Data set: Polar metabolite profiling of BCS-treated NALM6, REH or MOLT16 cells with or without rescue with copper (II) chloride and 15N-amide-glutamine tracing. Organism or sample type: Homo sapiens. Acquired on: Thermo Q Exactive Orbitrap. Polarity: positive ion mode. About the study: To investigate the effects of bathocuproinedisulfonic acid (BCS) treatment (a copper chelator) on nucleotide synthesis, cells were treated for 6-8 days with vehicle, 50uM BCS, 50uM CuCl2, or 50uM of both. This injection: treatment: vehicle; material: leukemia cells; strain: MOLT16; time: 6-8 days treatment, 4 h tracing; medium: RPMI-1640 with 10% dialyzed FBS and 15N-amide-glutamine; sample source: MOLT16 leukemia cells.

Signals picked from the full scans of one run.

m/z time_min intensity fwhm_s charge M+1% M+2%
435.938 6.65 1.4e5 54 - - -
181.072 6.65 1.3e5 28 - - -
189.114 6.65 1.3e5 29 - - -
198.088 6.65 1.2e5 35 - - -
114.103 6.65 1.2e5 48 - - -
196.108 6.65 1.2e5 37 - - -
156.113 6.65 1.2e5 31 - - -
100.087 6.65 1.2e5 7 - - -
194.093 6.65 1.1e5 26 - - -
75.055 6.65 1.1e5 90 - - -
157.097 6.65 1.1e5 9 - - -
169.072 6.65 1.0e5 19 - - -
229.119 6.65 9.1e4 12 - - -
129.122 6.65 8.7e4 9 - - -
171.124 6.65 8.5e4 7 - - -
247.129 6.65 8.4e4 7 - - -
151.087 6.65 8.1e4 35 - - -
313.142 6.67 8.0e4 20 - - -
256.263 6.67 7.6e4 15 - - -
152.057 6.70 3.7e5 19 - - -
380.090 6.70 2.6e5 22 - - -
177.088 6.70 2.4e5 42 - - -
398.976 6.70 9.2e4 19 - - -
434.934 6.72 8.3e5 51 - - -
817.930 6.72 2.9e5 42 1 39 -
146.045 6.74 5.8e5 19 - - -
830.904 6.74 1.6e5 42 - - -
496.939 6.74 1.3e5 26 - - -
436.931 6.74 1.2e5 41 - - -
493.120 6.74 1.2e5 41 - - -
180.051 6.74 9.5e4 9 - - -
203.067 6.77 1.0e6 6 - - -
234.072 6.77 1.0e6 9 - - -
217.082 6.77 8.4e5 6 - - -
233.076 6.77 8.1e5 13 - - -
161.092 6.77 5.8e5 19 - - -
73.076 6.77 4.4e5 6 - - -
410.072 6.77 4.2e5 6 - - -
191.067 6.77 3.6e5 13 - - -
102.066 6.77 3.2e5 16 - - -
